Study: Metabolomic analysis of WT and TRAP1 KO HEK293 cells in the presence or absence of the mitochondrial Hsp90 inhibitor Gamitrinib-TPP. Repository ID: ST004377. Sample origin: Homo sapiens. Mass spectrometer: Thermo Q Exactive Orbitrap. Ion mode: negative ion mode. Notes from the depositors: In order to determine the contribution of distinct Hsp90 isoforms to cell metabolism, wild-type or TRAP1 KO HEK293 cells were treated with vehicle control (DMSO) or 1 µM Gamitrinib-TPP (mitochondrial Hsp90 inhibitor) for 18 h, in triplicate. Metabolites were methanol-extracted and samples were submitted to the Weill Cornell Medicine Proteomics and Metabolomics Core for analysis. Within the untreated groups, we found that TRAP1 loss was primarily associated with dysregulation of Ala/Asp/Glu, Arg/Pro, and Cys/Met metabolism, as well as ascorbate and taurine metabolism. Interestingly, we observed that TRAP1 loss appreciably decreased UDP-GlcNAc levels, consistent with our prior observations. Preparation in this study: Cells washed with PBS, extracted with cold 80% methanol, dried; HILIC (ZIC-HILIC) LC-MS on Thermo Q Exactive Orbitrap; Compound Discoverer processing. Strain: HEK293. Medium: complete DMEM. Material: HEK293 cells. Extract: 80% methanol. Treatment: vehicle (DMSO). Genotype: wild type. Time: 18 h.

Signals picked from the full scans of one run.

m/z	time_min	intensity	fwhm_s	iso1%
232.979	12.17	5.8e5	18	-
127.015	12.20	9.7e5	15	-
146.046	12.22	5.3e7	5	5
306.077	12.22	7.3e6	5	11
145.062	12.22	3.0e6	5	-
168.043	12.22	2.5e6	5	-
124.007	12.22	1.7e6	5	-
218.035	12.22	1.1e6	5	-
231.062	12.22	5.5e5	6	-
98.967	12.22	4.9e5	5	-
174.041	12.24	9.1e7	6	7
101.024	12.24	8.5e5	6	-
89.024	12.26	4.1e6	13	-
171.007	12.26	1.7e6	16	4
87.009	12.26	1.3e6	189	-
143.108	12.28	6.0e5	25	-
114.020	12.30	1.5e6	27	6
83.025	12.30	4.7e5	422	-
174.041	12.32	1.1e8	10	7
130.051	12.32	2.5e6	17	6
156.030	12.32	6.1e5	20	8
78.959	12.34	1.9e6	5	-
221.060	12.40	7.8e6	17	7
468.129	12.40	9.9e5	15	-
174.051	12.40	5.1e5	16	-
146.046	12.42	5.3e6	5	5
112.999	12.42	1.6e6	438	-
132.030	12.42	9.1e5	5	-
115.040	12.42	7.6e5	407	-
145.062	12.42	7.5e5	5	-
215.033	12.42	5.0e5	5	-
210.029	12.44	3.9e7	13	4
119.035	12.44	4.0e6	495	-
192.018	12.44	3.8e6	13	4
78.959	12.44	3.1e6	11	-
432.096	12.44	5.5e5	13	15
89.024	12.46	4.1e6	31	-
421.065	12.46	3.6e6	11	8
632.106	12.46	7.7e5	11	16
120.981	12.46	5.8e5	13	-
232.010	12.48	1.7e6	18	-
443.047	12.48	5.1e5	17	12
112.986	12.50	7.8e5	407	-
92.025	12.50	5.5e5	95	-
426.022	12.52	2.8e6	16	11
288.006	12.54	7.3e5	11	-
606.077	12.57	1.4e7	14	20
194.013	12.57	1.4e6	11	-
333.059	12.57	1.3e6	11	9
246.968	12.57	1.2e6	7	-
324.946	12.57	6.4e5	9	10
302.534	12.59	1.7e6	12	20
168.991	12.59	1.4e6	12	4
203.068	12.59	8.3e5	10	8
146.046	12.61	2.5e6	5	5
112.040	12.63	2.0e6	22	-
252.924	12.63	9.6e5	5	-
234.914	12.63	5.2e5	5	-
314.880	12.65	1.0e6	5	-
96.970	12.67	2.1e7	5	-
254.913	12.67	3.0e6	5	-
127.015	12.67	9.4e5	58	-
394.846	12.67	5.0e5	5	-
174.947	12.69	2.9e6	9	-
229.012	12.69	1.2e6	16	5
326.989	12.69	8.8e5	11	5
266.968	12.69	5.6e5	8	-
287.995	12.71	1.5e6	20	7
135.945	12.71	7.5e5	39	-
117.019	12.73	3.8e6	15	4
147.030	12.75	1.5e6	17	-
96.970	12.78	6.1e7	13	-
512.823	12.78	1.7e6	22	6
414.846	12.78	1.1e6	26	6
194.946	12.80	6.2e7	22	0
176.936	12.80	2.1e7	22	0
292.924	12.80	1.6e7	23	1
174.947	12.80	3.6e6	48	-
190.018	12.80	2.0e6	25	-
390.901	12.80	1.8e6	21	-
216.928	12.80	1.3e6	47	-
314.906	12.80	1.1e6	48	-
132.946	12.80	1.0e6	23	-
178.973	12.82	1.7e6	48	-
196.895	12.84	6.4e5	37	-
610.805	12.84	6.1e5	22	6
98.974	12.86	4.7e5	30	-
89.025	12.88	3.9e6	5	-
96.970	12.93	4.8e7	10	-
412.882	12.93	1.2e6	39	-
114.020	12.95	6.5e5	8	-
143.108	12.99	5.6e5	14	-
259.022	13.01	5.0e5	22	-
96.970	13.08	3.3e7	20	-
334.880	13.08	1.7e6	40	-
143.108	13.10	5.2e5	14	-
114.020	13.14	6.2e5	18	-
145.014	13.16	8.8e6	16	6
89.024	13.16	3.8e6	16	-
101.024	13.16	1.7e6	26	4
